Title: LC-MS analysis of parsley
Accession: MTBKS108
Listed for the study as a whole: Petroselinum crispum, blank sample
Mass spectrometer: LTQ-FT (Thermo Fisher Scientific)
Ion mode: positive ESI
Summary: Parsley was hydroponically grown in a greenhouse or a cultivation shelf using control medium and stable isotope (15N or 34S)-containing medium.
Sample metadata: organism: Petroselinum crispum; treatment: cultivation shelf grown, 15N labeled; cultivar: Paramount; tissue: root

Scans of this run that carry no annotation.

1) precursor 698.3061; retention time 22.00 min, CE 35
208.0942 16 | 281.1991 15 | 359.2513 38 | 495.5245 20 | 529.2443 73 | 549.1929 15 | 565.1192 29 | 567.1724 51 | 639.7269 47 | 653.0825 100

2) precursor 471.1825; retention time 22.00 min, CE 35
259.3089 2 | 261.0147 4 | 263.1863 6 | 282.9895 5 | 289.1169 4 | 291.2009 5 | 295.0314 22 | 301.0314 4 | 311.2019 2 | 323.0630 19 | 339.1509 22 | 340.3275 4 | 341.1280 2 | 361.8748 3 | 367.3625 24 | 371.3647 3 | 373.2840 4 | 379.0418 32 | 395.8997 3 | 413.1529 3 | 425.1772 100 | 453.2096 15

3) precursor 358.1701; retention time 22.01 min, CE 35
114.9865 5 | 132.9027 5 | 162.8202 5 | 190.2162 2 | 256.1487 5 | 259.7305 14 | 271.2520 24 | 272.2240 7 | 288.9998 3 | 293.2736 4 | 294.3268 100 | 295.1256 45 | 295.9679 37 | 297.0338 5 | 314.0873 3 | 315.1416 4 | 324.3331 3 | 325.0046 18 | 337.3063 10 | 340.6833 43 | 341.8517 38 | 342.9304 15

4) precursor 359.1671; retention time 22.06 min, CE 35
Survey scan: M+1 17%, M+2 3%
114.9503 7 | 208.9563 11 | 240.9371 2 | 258.2625 13 | 258.9474 26 | 260.0535 2 | 294.8700 100 | 295.9482 10 | 340.0605 4 | 340.7581 50 | 342.0006 4

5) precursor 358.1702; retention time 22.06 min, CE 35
114.9796 9 | 150.0418 3 | 162.9706 3 | 178.9942 4 | 208.9061 12 | 225.9706 2 | 258.8251 45 | 294.3277 23 | 294.9913 100 | 339.8665 12 | 340.8184 50

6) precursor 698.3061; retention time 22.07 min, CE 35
314.9958 62 | 389.0587 59 | 402.8119 48 | 435.2856 28 | 459.4202 28 | 477.2422 100 | 499.3379 33 | 501.5284 38 | 567.1849 87 | 577.9637 34 | 585.3791 75 | 609.1230 26 | 618.0333 15 | 634.7792 22 | 681.2975 59 | 681.9487 44

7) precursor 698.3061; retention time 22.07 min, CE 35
291.3853 52 | 508.2907 74 | 533.7941 24 | 679.6686 100

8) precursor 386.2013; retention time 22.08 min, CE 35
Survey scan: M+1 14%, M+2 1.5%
114.9281 8 | 129.0818 7 | 175.0196 6 | 206.0724 3 | 209.1086 6 | 237.9961 8 | 263.8378 7 | 276.9752 8 | 295.0646 100 | 295.7826 17 | 315.2927 5 | 322.8249 5 | 325.7449 10 | 341.4214 13 | 343.0564 4 | 357.1824 4 | 358.3576 4 | 366.3167 8 | 368.2191 3 | 370.2070 11 | 371.1148 3 | 377.1288 12

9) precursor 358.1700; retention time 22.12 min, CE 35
114.9739 8 | 151.0893 3 | 162.9056 3 | 208.9582 13 | 240.8697 2 | 258.0211 8 | 258.8763 37 | 259.8659 4 | 295.0026 100 | 295.9412 14 | 339.8791 10 | 340.8177 59 | 341.9042 5

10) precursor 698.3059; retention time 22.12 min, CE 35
374.0514 36 | 402.0184 39 | 446.2224 83 | 492.4306 100 | 493.1711 13 | 550.0690 64 | 680.2811 94

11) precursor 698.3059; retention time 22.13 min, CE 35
371.0844 41 | 379.1064 27 | 387.2321 27 | 477.3776 15 | 566.5286 15 | 567.2812 100 | 583.6395 25 | 602.9531 26 | 627.6926 29 | 653.2248 39

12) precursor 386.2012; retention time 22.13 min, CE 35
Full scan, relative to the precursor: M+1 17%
178.0821 21 | 179.0898 4 | 209.0632 4 | 210.7711 9 | 241.0646 15 | 254.0677 17 | 258.8556 100 | 273.3090 9 | 277.0349 7 | 295.1769 35 | 314.3289 20 | 315.1823 6 | 322.6779 10 | 326.4066 4 | 329.1565 5 | 333.8651 4 | 342.1195 10 | 343.1244 11 | 358.2433 10 | 366.1627 12 | 367.3824 13 | 368.0715 14

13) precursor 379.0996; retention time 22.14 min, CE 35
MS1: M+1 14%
144.8458 8 | 149.0217 11 | 209.0209 6 | 217.1750 5 | 231.1828 4 | 242.8166 4 | 247.1147 100 | 264.3308 5 | 275.1419 7 | 277.0939 9 | 279.0055 6 | 289.1434 7 | 314.1606 9 | 319.1766 11 | 321.2192 13 | 332.9841 4 | 334.1542 7 | 335.1349 17 | 343.3013 10 | 349.2463 23 | 360.2501 16 | 361.1924 71

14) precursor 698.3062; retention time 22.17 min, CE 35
363.1559 32 | 518.3108 16 | 564.2908 21 | 566.1283 23 | 638.0585 100 | 644.4169 30 | 653.7742 26 | 680.2371 52

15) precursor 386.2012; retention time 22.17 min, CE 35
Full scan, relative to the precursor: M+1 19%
115.0230 20 | 177.0646 5 | 179.0826 8 | 208.8321 18 | 223.1534 10 | 224.2401 9 | 252.8833 7 | 258.7666 67 | 294.9682 100 | 296.8488 8 | 314.3437 12 | 319.0299 5 | 324.4026 5 | 326.8684 6 | 341.8907 12 | 357.1096 10 | 366.0147 11 | 368.0387 33 | 369.7347 5 | 377.0196 6 | 377.7544 8 | 383.1792 6

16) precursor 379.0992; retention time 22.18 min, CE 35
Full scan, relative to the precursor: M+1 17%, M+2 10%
198.9804 6 | 201.0498 14 | 205.0514 6 | 217.1206 7 | 231.2926 7 | 246.9148 100 | 265.1541 16 | 275.1690 8 | 277.0634 8 | 289.1644 7 | 295.1523 6 | 301.1448 6 | 302.8389 6 | 306.6703 5 | 317.2749 5 | 331.1917 13 | 333.2475 17 | 334.1537 25 | 334.9873 7 | 343.2339 29 | 360.2346 18 | 361.2037 76

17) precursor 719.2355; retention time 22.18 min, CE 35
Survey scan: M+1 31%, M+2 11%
323.3099 47 | 333.1981 70 | 379.4485 96 | 561.4576 43 | 571.3368 100 | 589.3273 68 | 680.6472 88

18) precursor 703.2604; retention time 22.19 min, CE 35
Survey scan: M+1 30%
245.1285 12 | 395.1156 20 | 397.1955 56 | 527.4113 13 | 531.2245 80 | 532.9295 50 | 538.2524 17 | 635.6971 59 | 641.4008 38 | 659.3150 40 | 667.0821 46 | 684.9157 100 | 685.9542 62

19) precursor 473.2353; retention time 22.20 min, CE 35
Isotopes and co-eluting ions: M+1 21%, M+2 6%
133.0018 23 | 175.1267 18 | 221.0837 11 | 253.0962 10 | 265.1243 100 | 270.2437 4 | 294.9420 26 | 301.9941 5 | 311.0061 4 | 340.7750 7 | 345.1122 3 | 361.3140 4 | 377.2172 4 | 379.8282 3 | 395.2056 10 | 396.1221 3 | 406.8331 6 | 421.1006 3 | 427.1660 19 | 441.1241 3 | 455.3672 13 | 464.8891 5

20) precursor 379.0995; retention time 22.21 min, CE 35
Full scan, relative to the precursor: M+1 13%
247.1258 100 | 249.0772 6 | 262.1685 9 | 264.7788 12 | 266.8202 5 | 270.9179 7 | 278.8632 5 | 289.0023 15 | 297.0013 11 | 301.8765 6 | 314.7164 4 | 317.1041 5 | 321.2311 10 | 331.1934 15 | 332.9520 9 | 335.2765 5 | 343.1819 7 | 349.9576 7 | 361.1738 37 | 363.2055 15 | 369.2879 21 | 370.7503 7

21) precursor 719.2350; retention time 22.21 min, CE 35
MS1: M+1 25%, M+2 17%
314.3779 33 | 377.3928 100 | 379.2363 39 | 394.9952 65 | 396.1709 43 | 530.9061 49 | 587.5674 13 | 592.3986 39 | 652.9188 81

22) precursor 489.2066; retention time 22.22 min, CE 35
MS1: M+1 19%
146.9892 17 | 149.0535 100 | 205.0248 15 | 276.9383 24 | 279.2368 22 | 315.0380 18 | 327.3990 20 | 338.2694 12 | 359.2512 12 | 372.3346 10 | 397.3221 9 | 447.9367 25 | 456.8022 72 | 459.9908 42 | 469.0861 26 | 470.9555 27

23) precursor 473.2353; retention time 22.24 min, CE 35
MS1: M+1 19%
133.1353 20 | 163.1015 6 | 175.1572 5 | 221.1536 8 | 241.0052 3 | 253.2770 5 | 259.1431 17 | 265.0687 100 | 274.8908 3 | 291.2798 4 | 293.2072 3 | 295.1926 29 | 324.9047 5 | 340.2383 13 | 340.9375 23 | 343.1023 3 | 354.9603 3 | 368.8767 22 | 375.0204 5 | 427.2509 3 | 455.3543 8 | 458.0081 2

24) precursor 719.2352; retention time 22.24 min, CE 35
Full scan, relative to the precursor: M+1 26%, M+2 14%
364.8209 23 | 396.1407 48 | 547.8915 100 | 550.2314 12 | 557.0797 25 | 612.6509 19

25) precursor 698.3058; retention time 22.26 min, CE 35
281.1453 9 | 360.1970 62 | 437.8859 15 | 495.3804 4 | 503.9973 6 | 530.2236 100 | 553.7817 13 | 653.8510 2 | 683.2823 2 | 684.8529 17

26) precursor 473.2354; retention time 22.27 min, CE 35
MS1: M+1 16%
133.0712 10 | 175.0869 7 | 178.9723 4 | 220.9134 4 | 223.0626 4 | 258.8770 19 | 264.9886 100 | 294.9488 19 | 298.9517 5 | 302.1544 6 | 340.3089 13 | 341.1166 9 | 367.3578 4 | 368.1955 17 | 369.4125 9 | 395.2315 6 | 396.1583 6 | 411.7639 4 | 424.1790 4 | 426.9094 4 | 455.1681 19 | 464.8333 6

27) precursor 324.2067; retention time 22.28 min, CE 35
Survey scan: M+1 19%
212.1531 3 | 268.1961 100

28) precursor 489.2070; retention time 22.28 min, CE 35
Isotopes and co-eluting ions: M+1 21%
148.9636 100 | 263.1273 13 | 279.1379 9 | 327.1483 10 | 351.3263 11 | 353.1567 19 | 356.9679 6 | 359.2135 26 | 374.9023 7 | 387.1239 17 | 391.1738 10 | 393.4655 26 | 395.2122 5 | 397.8704 5 | 399.2547 5 | 401.0423 22 | 409.4450 6 | 429.5228 6 | 442.7046 7 | 453.2430 8 | 461.4117 6 | 471.3111 17

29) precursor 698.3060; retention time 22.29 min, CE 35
360.3072 15 | 464.2455 9 | 493.3982 4 | 530.2830 100 | 596.2115 4 | 610.3104 8

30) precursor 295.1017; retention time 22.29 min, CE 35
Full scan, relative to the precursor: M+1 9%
96.9944 34 | 114.9882 96 | 127.0211 14 | 132.9765 30 | 145.0406 54 | 161.0133 7 | 163.0918 11 | 168.9963 8 | 174.9146 18 | 193.1916 7 | 205.1148 15 | 213.9892 10 | 221.0905 4 | 222.9487 7 | 227.9450 20 | 241.0133 41 | 249.1923 24 | 250.1507 10 | 255.0986 17 | 258.9321 100 | 271.1735 5 | 277.1411 87
